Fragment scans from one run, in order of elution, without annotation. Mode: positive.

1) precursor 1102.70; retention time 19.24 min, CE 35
665.29; I=100 | 666.35; I=69 | 1084.72; I=30 | 647.36; I=29 | 485.24; I=23 | 486.23; I=22 | 1083.63; I=21 | 648.29; I=21 | 1044.47; I=20 | 1043.49; I=14

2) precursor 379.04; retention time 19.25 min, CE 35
310.97; I=100 | 309.98; I=31

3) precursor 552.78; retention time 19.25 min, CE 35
541.80; I=100 | 425.80; I=73 | 508.38; I=44 | 473.53; I=43 | 527.77; I=40 | 456.93; I=39 | 460.72; I=39 | 467.98; I=37 | 438.98; I=32 | 481.48; I=31

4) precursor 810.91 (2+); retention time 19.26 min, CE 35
736.67; I=100 | 680.12; I=55 | 1164.47; I=17 | 788.09; I=14 | 722.61; I=13 | 666.11; I=11 | 1165.52; I=10 | 793.08; I=7 | 1065.51; I=7 | 1221.58; I=7

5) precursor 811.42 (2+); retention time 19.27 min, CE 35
736.74; I=100 | 680.24; I=56 | 737.51; I=31 | 788.56; I=22 | 1165.59; I=16 | 666.23; I=14 | 722.79; I=11 | 681.13; I=9 | 1164.63; I=9 | 1222.65; I=8

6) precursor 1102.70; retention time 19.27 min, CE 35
665.42; I=100 | 666.41; I=77 | 1084.75; I=37 | 1044.53; I=28 | 647.29; I=23 | 648.35; I=19 | 892.44; I=18 | 486.30; I=17 | 1083.95; I=17 | 485.22; I=12

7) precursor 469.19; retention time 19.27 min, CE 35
451.10; I=100 | 432.91; I=14 | 306.68; I=13 | 450.39; I=11 | 459.72; I=6 | 289.08; I=5 | 162.96; I=5 | 449.47; I=4 | 455.55; I=4 | 424.93; I=3

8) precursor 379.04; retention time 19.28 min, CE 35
311.09; I=100 | 310.01; I=29

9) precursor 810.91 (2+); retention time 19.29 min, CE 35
737.00; I=100 | 680.09; I=87 | 736.35; I=82 | 1164.48; I=37 | 787.84; I=20 | 666.03; I=18 | 722.57; I=18 | 1165.50; I=17 | 788.62; I=17 | 1065.55; I=15

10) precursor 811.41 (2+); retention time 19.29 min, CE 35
736.74; I=100 | 680.14; I=46 | 737.48; I=33 | 788.57; I=27 | 681.02; I=18 | 722.95; I=16 | 1165.54; I=15 | 1164.55; I=10 | 728.08; I=8 | 666.15; I=8

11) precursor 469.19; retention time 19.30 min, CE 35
451.08; I=100 | 450.20; I=21 | 432.90; I=18 | 412.11; I=17 | 451.69; I=17 | 460.01; I=16 | 306.90; I=16 | 288.66; I=12 | 386.46; I=10 | 371.26; I=9

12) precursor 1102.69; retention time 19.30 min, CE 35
666.38; I=100 | 665.28; I=89 | 1084.69; I=43 | 648.37; I=32 | 1044.54; I=24 | 485.33; I=22 | 647.35; I=22 | 486.28; I=21 | 1083.86; I=12 | 892.34; I=12

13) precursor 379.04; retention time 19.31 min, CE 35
310.96; I=100 | 310.02; I=29

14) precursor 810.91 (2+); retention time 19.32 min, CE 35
736.62; I=100 | 679.88; I=26 | 680.53; I=25 | 1164.64; I=15 | 788.52; I=14 | 666.13; I=13 | 722.68; I=11 | 787.86; I=10 | 737.44; I=9 | 793.29; I=8

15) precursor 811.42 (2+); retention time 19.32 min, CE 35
736.63; I=100 | 680.13; I=49 | 788.20; I=19 | 737.43; I=16 | 1164.59; I=15 | 666.12; I=13 | 722.81; I=13 | 681.02; I=12 | 1165.59; I=11 | 793.49; I=11

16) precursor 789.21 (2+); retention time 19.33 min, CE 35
333.21; I=100 | 318.13; I=15 | 656.96; I=12 | 465.23; I=9 | 495.11; I=9 | 626.96; I=8 | 375.36; I=7 | 770.86; I=3 | 477.27; I=3 | 889.86; I=3

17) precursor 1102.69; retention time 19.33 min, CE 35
665.26; I=100 | 666.35; I=86 | 1084.67; I=29 | 647.33; I=29 | 648.40; I=23 | 1044.41; I=23 | 485.36; I=21 | 1083.86; I=19 | 486.35; I=19 | 971.47; I=10

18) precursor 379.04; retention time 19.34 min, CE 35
310.97; I=100 | 309.99; I=31

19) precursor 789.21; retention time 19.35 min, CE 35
333.12; I=100 | 656.97; I=16 | 318.09; I=13 | 495.18; I=9 | 375.20; I=7 | 465.18; I=6 | 627.09; I=3

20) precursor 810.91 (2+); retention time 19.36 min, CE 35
736.57; I=100 | 679.92; I=38 | 680.64; I=19 | 1164.52; I=14 | 787.89; I=13 | 666.12; I=12 | 788.55; I=11 | 1165.58; I=11 | 793.23; I=9 | 737.47; I=8

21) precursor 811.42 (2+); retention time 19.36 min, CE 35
736.93; I=100 | 680.21; I=48 | 788.56; I=22 | 666.34; I=15 | 1165.58; I=15 | 680.90; I=11 | 793.57; I=10 | 722.82; I=9 | 1164.56; I=8 | 1166.55; I=8

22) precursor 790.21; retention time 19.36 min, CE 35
334.09; I=100 | 333.00; I=69 | 658.23; I=21 | 318.27; I=12 | 466.15; I=11 | 495.28; I=10 | 527.25; I=6 | 319.18; I=5 | 375.78; I=5 | 772.82; I=5

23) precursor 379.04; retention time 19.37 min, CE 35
310.97; I=100 | 310.07; I=45 | 244.21; I=3

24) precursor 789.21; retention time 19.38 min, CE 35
333.11; I=100 | 465.16; I=15 | 657.03; I=12 | 318.21; I=12 | 375.14; I=11 | 495.03; I=10 | 627.19; I=6 | 776.97; I=2

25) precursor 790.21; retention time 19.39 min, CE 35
333.23; I=100 | 318.07; I=15 | 656.93; I=15 | 495.16; I=13 | 465.17; I=12 | 626.93; I=10 | 375.15; I=9 | 317.10; I=3

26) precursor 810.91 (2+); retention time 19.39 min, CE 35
736.35; I=100 | 737.07; I=99 | 680.17; I=87 | 788.13; I=32 | 1164.56; I=30 | 722.59; I=22 | 666.09; I=21 | 1165.51; I=15 | 1065.46; I=12 | 793.25; I=11

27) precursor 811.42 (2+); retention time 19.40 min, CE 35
737.04; I=100 | 680.25; I=62 | 736.29; I=38 | 1165.53; I=20 | 788.28; I=17 | 1164.55; I=15 | 722.77; I=13 | 681.05; I=12 | 666.14; I=12 | 793.61; I=10

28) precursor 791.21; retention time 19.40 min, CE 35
335.17; I=100 | 333.12; I=93 | 334.25; I=62 | 659.03; I=43 | 765.77; I=43 | 740.33; I=42 | 716.69; I=41 | 634.20; I=36 | 318.13; I=34 | 733.54; I=30

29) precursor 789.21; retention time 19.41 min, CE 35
333.16; I=100 | 318.17; I=16 | 656.93; I=14 | 495.06; I=8 | 627.18; I=8 | 465.17; I=8 | 375.11; I=7 | 477.17; I=2

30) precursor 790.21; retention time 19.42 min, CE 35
333.11; I=100 | 656.92; I=16 | 318.18; I=12 | 495.01; I=8 | 465.21; I=8 | 627.05; I=7 | 375.22; I=6 | 317.23; I=3 | 477.18; I=2

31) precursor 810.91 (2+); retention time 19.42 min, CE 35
736.59; I=100 | 679.86; I=36 | 680.51; I=26 | 1164.57; I=20 | 737.40; I=17 | 788.49; I=15 | 666.10; I=14 | 787.82; I=11 | 1165.54; I=10 | 722.44; I=9

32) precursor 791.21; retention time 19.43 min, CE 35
333.30; I=100 | 765.78; I=81 | 240.19; I=50 | 334.11; I=46 | 658.97; I=40 | 624.98; I=31 | 334.92; I=30 | 685.30; I=26 | 717.44; I=26 | 773.27; I=25

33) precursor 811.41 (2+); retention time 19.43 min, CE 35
736.73; I=100 | 680.19; I=47 | 737.54; I=20 | 788.54; I=16 | 666.19; I=13 | 1164.51; I=13 | 1165.52; I=12 | 681.08; I=9 | 722.80; I=9 | 794.07; I=6

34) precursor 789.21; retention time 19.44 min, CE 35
333.16; I=100 | 318.13; I=17 | 656.95; I=13 | 465.10; I=10 | 627.16; I=8 | 495.11; I=8 | 375.21; I=7 | 477.18; I=3

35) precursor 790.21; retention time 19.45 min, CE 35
333.13; I=100 | 318.12; I=15 | 465.12; I=15 | 334.24; I=13 | 656.89; I=13 | 375.25; I=13 | 627.02; I=10 | 495.05; I=10 | 657.96; I=4 | 477.18; I=4

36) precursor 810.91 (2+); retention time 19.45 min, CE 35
736.37; I=100 | 737.02; I=76 | 679.90; I=54 | 680.52; I=40 | 1164.52; I=34 | 788.12; I=34 | 722.66; I=21 | 666.02; I=19 | 1165.52; I=16 | 793.57; I=15

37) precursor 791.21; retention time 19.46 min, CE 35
334.09; I=100 | 744.74; I=53 | 776.07; I=43 | 431.30; I=43 | 333.07; I=39 | 484.57; I=28 | 634.17; I=27 | 774.31; I=25 | 559.37; I=23 | 365.45; I=20

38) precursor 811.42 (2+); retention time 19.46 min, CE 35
737.01; I=100 | 680.25; I=66 | 736.33; I=46 | 788.50; I=24 | 1164.60; I=18 | 666.11; I=17 | 1165.55; I=17 | 722.71; I=12 | 680.94; I=11 | 801.84; I=11

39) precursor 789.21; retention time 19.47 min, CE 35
333.11; I=100 | 318.07; I=17 | 656.99; I=16 | 495.11; I=9 | 465.15; I=9 | 375.16; I=6 | 627.14; I=5 | 317.08; I=3

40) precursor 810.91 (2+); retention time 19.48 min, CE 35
736.55; I=100 | 680.08; I=45 | 1164.60; I=20 | 788.13; I=16 | 666.00; I=13 | 737.45; I=11 | 723.12; I=9 | 793.57; I=9 | 1165.57; I=8 | 722.43; I=8

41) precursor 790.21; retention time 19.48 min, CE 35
333.28; I=100 | 334.11; I=81 | 744.53; I=36 | 375.19; I=26 | 496.09; I=24 | 762.56; I=22 | 466.22; I=21 | 781.03; I=18 | 376.16; I=18 | 627.64; I=16

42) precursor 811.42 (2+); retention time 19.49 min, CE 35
736.73; I=100 | 680.20; I=48 | 737.48; I=35 | 681.00; I=17 | 1165.60; I=15 | 788.26; I=15 | 666.59; I=13 | 722.83; I=13 | 1164.65; I=10 | 793.53; I=8

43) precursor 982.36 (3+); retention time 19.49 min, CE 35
965.03; I=100 | 957.36; I=69 | 967.15; I=62 | 951.74; I=57 | 964.31; I=53 | 961.22; I=46 | 902.87; I=37 | 1289.50; I=31 | 1288.65; I=26 | 959.22; I=25

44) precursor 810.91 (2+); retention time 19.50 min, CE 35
736.64; I=100 | 680.16; I=59 | 788.16; I=21 | 1164.54; I=19 | 666.07; I=13 | 722.62; I=12 | 737.46; I=12 | 1165.57; I=10 | 1221.58; I=9 | 1065.56; I=7

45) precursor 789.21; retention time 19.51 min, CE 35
333.08; I=100 | 657.01; I=17 | 318.08; I=16 | 495.08; I=9 | 465.23; I=6 | 374.89; I=4 | 626.94; I=4 | 317.19; I=3 | 755.32; I=3 | 737.30; I=2

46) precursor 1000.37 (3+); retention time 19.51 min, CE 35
975.58; I=100 | 969.80; I=99 | 985.45; I=88 | 983.05; I=61 | 1316.77; I=37 | 979.66; I=35 | 966.36; I=31 | 963.81; I=29 | 921.09; I=27 | 964.44; I=23

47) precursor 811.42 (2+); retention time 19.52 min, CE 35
736.69; I=100 | 680.24; I=47 | 737.52; I=19 | 788.26; I=15 | 1165.56; I=14 | 722.72; I=11 | 681.04; I=10 | 1164.56; I=9 | 666.56; I=8 | 801.79; I=6

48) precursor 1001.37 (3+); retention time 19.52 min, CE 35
975.92; I=100 | 985.71; I=54 | 983.45; I=51 | 970.23; I=43 | 1316.85; I=32 | 980.34; I=31 | 921.37; I=30 | 964.36; I=28 | 969.49; I=23 | 915.40; I=22

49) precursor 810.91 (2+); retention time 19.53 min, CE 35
736.41; I=100 | 737.04; I=88 | 680.05; I=84 | 1164.58; I=27 | 788.03; I=25 | 722.69; I=24 | 1165.64; I=21 | 665.89; I=17 | 793.43; I=14 | 1221.46; I=13

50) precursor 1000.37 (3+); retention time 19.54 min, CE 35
975.63; I=100 | 982.97; I=57 | 985.49; I=54 | 963.93; I=47 | 969.59; I=46 | 1316.67; I=38 | 946.02; I=34 | 970.21; I=31 | 979.79; I=28 | 966.32; I=24

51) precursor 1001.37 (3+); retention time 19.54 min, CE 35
975.90; I=100 | 970.05; I=68 | 985.56; I=53 | 983.49; I=50 | 964.61; I=30 | 921.17; I=25 | 988.97; I=25 | 1316.76; I=23 | 1317.79; I=22 | 915.04; I=21

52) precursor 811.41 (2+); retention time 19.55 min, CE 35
736.74; I=100 | 680.51; I=37 | 737.57; I=22 | 788.59; I=18 | 679.83; I=17 | 722.82; I=12 | 1165.58; I=12 | 1164.60; I=11 | 666.16; I=11 | 787.86; I=5

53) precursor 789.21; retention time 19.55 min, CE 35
333.09; I=100 | 318.24; I=14 | 656.70; I=8 | 465.19; I=7 | 627.11; I=6 | 495.22; I=6 | 766.98; I=5 | 777.44; I=5 | 667.44; I=5 | 507.13; I=4

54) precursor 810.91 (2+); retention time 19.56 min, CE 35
736.38; I=100 | 736.99; I=84 | 679.91; I=40 | 680.52; I=38 | 1164.54; I=27 | 788.02; I=24 | 666.12; I=22 | 1165.51; I=14 | 793.24; I=13 | 723.07; I=13

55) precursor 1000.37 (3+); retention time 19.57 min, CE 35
975.77; I=100 | 983.32; I=47 | 969.63; I=46 | 970.27; I=40 | 964.21; I=38 | 986.02; I=33 | 979.86; I=31 | 985.34; I=31 | 920.84; I=28 | 1419.04; I=26

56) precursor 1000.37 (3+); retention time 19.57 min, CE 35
975.41; I=100 | 982.89; I=63 | 969.70; I=62 | 985.25; I=55 | 1316.56; I=44 | 920.73; I=38 | 979.40; I=32 | 963.40; I=25 | 964.11; I=23 | 945.98; I=21

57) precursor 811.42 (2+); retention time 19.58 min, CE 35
737.08; I=100 | 736.35; I=86 | 680.12; I=73 | 788.11; I=34 | 722.71; I=25 | 1164.57; I=21 | 1165.52; I=19 | 666.15; I=18 | 680.98; I=14 | 793.17; I=12

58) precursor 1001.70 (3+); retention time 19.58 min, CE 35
976.06; I=100 | 970.20; I=79 | 986.26; I=56 | 983.56; I=54 | 964.62; I=44 | 921.45; I=43 | 1317.25; I=40 | 985.60; I=37 | 979.98; I=31 | 960.89; I=23

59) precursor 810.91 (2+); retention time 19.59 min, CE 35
736.57; I=100 | 680.49; I=26 | 679.78; I=23 | 1164.55; I=16 | 666.06; I=16 | 788.57; I=10 | 737.45; I=8 | 787.83; I=8 | 1165.54; I=8 | 1221.54; I=8

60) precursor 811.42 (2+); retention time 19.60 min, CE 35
737.09; I=100 | 680.55; I=45 | 736.32; I=38 | 679.86; I=28 | 788.24; I=18 | 1165.64; I=16 | 722.69; I=14 | 1164.58; I=14 | 666.21; I=13 | 793.47; I=10

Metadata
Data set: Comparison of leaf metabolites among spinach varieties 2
